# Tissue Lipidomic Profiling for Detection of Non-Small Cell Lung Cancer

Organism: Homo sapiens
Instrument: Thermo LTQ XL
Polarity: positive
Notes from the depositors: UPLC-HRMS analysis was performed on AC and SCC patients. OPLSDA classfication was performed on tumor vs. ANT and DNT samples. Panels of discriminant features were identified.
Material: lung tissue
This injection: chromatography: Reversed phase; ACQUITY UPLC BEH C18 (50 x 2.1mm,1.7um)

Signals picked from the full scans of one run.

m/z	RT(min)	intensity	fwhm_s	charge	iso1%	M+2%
831.7320	14.31	4.1e7	9	1	54	15
922.7252	14.31	2.2e7	8	1	57	24
812.6529	14.31	1.1e7	13	-	-	-
676.6600	14.33	2.4e7	11	1	47	9
658.6492	14.33	1.1e7	11	1	52	-
843.7312	14.36	7.1e7	10	1	52	-
650.6451	14.38	6.3e8	9	1	47	12
688.5997	14.38	9.6e6	12	1	49	17
632.6344	14.40	3.5e8	9	1	46	-
672.6262	14.40	5.9e7	13	1	46	11
708.6974	14.40	2.2e7	12	1	44	12
103.1122	14.42	1.1e7	30	-	-	-
830.6631	14.44	4.1e7	8	1	50	15
622.6498	14.51	2.8e7	8	1	45	11
860.7086	14.51	1.5e7	9	1	64	22
648.6648	14.53	1.8e7	9	1	47	-
845.7462	14.53	1.4e7	9	1	49	14
652.6605	14.55	1.3e8	7	1	47	12
674.6419	14.55	1.4e7	9	1	49	-
858.7298	14.55	1.2e7	11	1	54	-
832.7139	14.57	2.9e7	9	1	56	15
664.6600	14.61	5.0e7	8	1	46	-
646.6495	14.61	2.5e7	8	1	49	-
686.6418	14.61	1.2e7	8	1	51	-
636.6653	14.71	6.4e7	7	1	48	10
874.7255	14.71	3.4e7	8	1	54	18
900.7411	14.71	1.3e7	9	1	60	17
992.7697	14.74	2.1e7	7	1	66	-
666.6755	14.76	1.1e7	8	1	48	12
764.6756	14.76	1.1e7	12	1	51	-
916.7387	14.80	1.2e7	8	1	68	-
678.6756	14.82	1.8e7	8	1	49	-
790.6918	14.84	1.1e7	13	1	55	-
406.3292	14.84	1.0e7	33	-	-	-
840.7073	14.86	2.1e7	8	1	60	-
365.1053	14.86	1.9e7	33	1	15	-
942.7544	14.88	1.6e7	13	1	69	-
866.7251	14.88	1.3e7	17	1	70	-
994.7849	14.90	2.0e7	15	1	70	-
885.6726	14.92	3.5e7	7	1	66	23
921.7419	14.92	1.5e7	7	1	81	-
880.7178	14.94	2.4e8	8	1	67	22
863.6910	14.94	8.6e7	8	1	68	23
197.0808	14.94	2.0e7	8	1	12	-
892.7384	14.96	3.1e7	10	1	66	-
1020.8007	15.00	1.4e7	8	1	73	-
968.7697	15.02	3.3e7	9	1	74	-
573.4875	15.02	3.0e7	21	1	38	-
816.7060	15.04	6.0e7	9	1	55	-
918.7540	15.04	5.7e7	12	1	65	-
842.7230	15.05	4.2e7	14	1	61	-
599.5032	15.07	1.4e8	18	1	44	10
740.6759	15.09	1.8e7	7	1	47	13
766.6914	15.11	2.5e7	12	1	49	16
792.7070	15.13	5.4e7	9	1	56	16
996.8005	15.13	3.8e7	9	1	71	-
625.5187	15.13	1.3e7	20	1	46	-
944.7696	15.15	1.7e8	7	1	68	-
970.7849	15.15	7.4e7	9	1	71	-
1022.8155	15.15	1.1e7	11	1	73	-
122.0813	15.17	1.7e7	61	-	-	-
818.7224	15.19	5.6e7	12	1	54	-
868.7383	15.21	6.6e7	18	1	64	-
894.7539	15.23	7.6e7	18	1	64	-
920.7700	15.29	3.2e8	8	1	67	-
946.7849	15.29	1.8e8	12	1	70	-
102.3065	15.29	1.1e7	7	-	-	-
601.5188	15.31	3.9e7	27	1	44	11
714.6176	15.33	2.4e7	7	1	56	18
369.3513	15.33	2.3e7	7	1	27	-
844.7382	15.37	1.3e8	8	1	61	-
972.8001	15.39	7.0e7	21	1	69	-
998.8134	15.39	1.9e7	25	1	69	-
896.7697	15.41	3.5e8	8	1	65	-
870.7539	15.41	1.7e8	12	1	63	-
901.7246	15.41	1.1e7	9	1	61	-
922.7845	15.44	1.9e8	18	1	66	-
768.7068	15.44	5.1e7	8	1	47	13
794.7225	15.46	7.7e7	10	1	54	15
820.7383	15.48	1.5e8	8	1	57	17
1000.8286	15.48	1.6e7	26	-	-	-
846.7539	15.50	1.7e8	10	1	60	20
122.0813	15.50	1.9e7	17	-	-	-
369.3513	15.52	9.8e7	7	1	29	-
974.8146	15.52	6.3e7	19	-	-	-
690.6176	15.52	4.0e7	7	1	54	13
884.7693	15.52	1.8e7	10	1	64	-
716.6331	15.52	1.7e7	7	1	53	17
948.8006	15.54	1.8e8	14	-	-	-
858.7539	15.54	1.7e7	8	1	63	-
910.7845	15.58	1.3e7	20	1	66	-
930.7922	15.58	1.2e7	6	1	70	-
949.8040	15.60	1.2e8	14	-	-	-
782.7226	15.60	9.7e6	10	1	56	16
975.8191	15.62	4.1e7	15	-	-	-
834.7536	15.64	2.5e7	9	1	55	-
808.7380	15.64	1.4e7	12	1	62	-
860.7691	15.66	2.1e7	9	1	55	-
950.8141	15.68	9.0e7	22	1	66	-
898.7853	15.70	4.0e8	8	1	66	-
872.7698	15.70	3.9e8	8	1	64	-
924.8004	15.70	2.2e8	13	1	66	-
121.1225	15.70	5.7e7	8	-	-	-
903.7401	15.70	2.4e7	8	1	54	-
877.7249	15.70	2.2e7	8	1	73	-
932.8057	15.70	1.3e7	8	1	60	-
939.8145	15.70	1.0e7	22	1	78	-
369.3513	15.72	1.0e8	8	1	30	4
906.7910	15.72	2.0e7	7	1	67	-
666.6177	15.72	1.9e7	7	1	49	13
929.7552	15.72	1.4e7	12	1	60	-
913.8013	15.72	1.3e7	17	-	-	-
1001.8330	15.72	1.1e7	24	-	-	-
692.6331	15.75	1.0e7	7	1	46	12
822.7539	15.77	2.0e8	9	1	57	17
796.7381	15.77	1.2e8	7	1	53	15
874.7852	15.79	4.2e8	9	1	61	19
848.7698	15.79	3.9e8	8	1	59	19
879.7397	15.79	1.9e7	12	1	60	17
122.0813	15.79	1.9e7	12	-	-	-
853.7244	15.79	1.7e7	9	1	55	19
575.5031	15.79	1.2e7	12	-	-	-
1002.8437	15.81	1.3e7	21	1	71	-
718.6487	15.83	2.0e7	8	1	58	16
912.7999	15.83	1.6e7	15	-	-	-
976.8312	15.85	6.0e7	14	1	69	-
886.7847	15.85	2.0e7	20	1	67	-
122.0813	15.85	1.9e7	15	-	-	-
836.7694	15.93	3.4e7	9	1	59	-
810.7537	15.93	2.2e7	8	1	58	19
952.8311	15.95	8.8e7	10	1	67	-
862.7850	15.95	3.7e7	9	1	62	-
888.7999	15.95	2.2e7	10	1	69	-
908.8060	15.95	1.3e7	10	1	61	-
934.8214	15.95	1.3e7	13	1	63	-
926.8161	15.97	2.0e8	12	1	67	-
978.8431	15.97	2.7e7	17	1	67	-
931.7706	15.97	1.3e7	13	1	54	-
900.8006	15.99	2.5e8	19	1	64	-
905.7554	15.99	1.9e7	16	1	58	-
882.7907	15.99	1.9e7	8	1	66	-
914.8149	15.99	1.2e7	23	-	-	-
1004.8600	16.01	1.1e7	17	1	75	-
856.7751	16.01	1.0e7	6	1	68	-
941.8292	16.01	9.5e6	16	1	78	-
850.7857	16.06	4.1e8	8	1	60	19
876.8012	16.06	3.9e8	9	1	61	21
902.8154	16.06	1.7e8	13	1	61	-
369.3513	16.06	7.3e7	8	1	30	5
551.5031	16.06	2.4e7	9	1	41	9
855.7404	16.06	2.4e7	10	1	48	14
881.7558	16.06	2.2e7	10	1	56	-
577.5187	16.06	1.9e7	10	1	39	-
824.7700	16.08	3.0e8	9	1	57	18
884.8057	16.08	2.4e7	9	1	58	-
829.7249	16.08	1.5e7	14	1	57	20
907.7698	16.08	1.0e7	16	1	54	-
910.8214	16.10	9.7e6	19	1	76	-
858.7900	16.12	2.1e7	8	1	58	-
954.8471	16.18	4.8e7	12	1	59	-
928.8315	16.20	8.0e7	16	1	65	-
864.8009	16.20	3.2e7	8	1	60	-
890.8164	16.20	2.2e7	8	1	66	-
838.7852	16.22	2.4e7	9	1	55	17
980.8617	16.22	1.5e7	15	1	70	-
878.8166	16.33	1.7e8	7	1	61	21
904.8319	16.33	9.7e7	9	1	63	22
852.8012	16.35	1.8e8	8	1	59	18
930.8452	16.35	3.0e7	13	1	65	-
883.7709	16.35	1.4e7	10	1	57	14
956.8600	16.37	1.5e7	27	1	60	-
912.8367	16.37	1.2e7	10	1	58	-
857.7558	16.39	1.7e7	10	1	56	17
886.8211	16.39	1.4e7	12	1	68	22
892.8315	16.47	1.0e7	10	1	70	-
982.8771	16.51	1.1e7	19	1	73	-
958.8785	16.59	1.3e7	10	1	68	-
906.8477	16.60	2.9e7	8	1	62	24
932.8632	16.60	1.7e7	9	1	66	24
880.8324	16.62	6.3e7	8	1	58	20
885.7870	16.64	1.0e7	9	1	57	17
934.8793	16.86	1.3e7	8	1	59	22
960.8950	16.86	1.2e7	9	1	65	-
908.8637	16.88	1.5e7	8	1	65	20
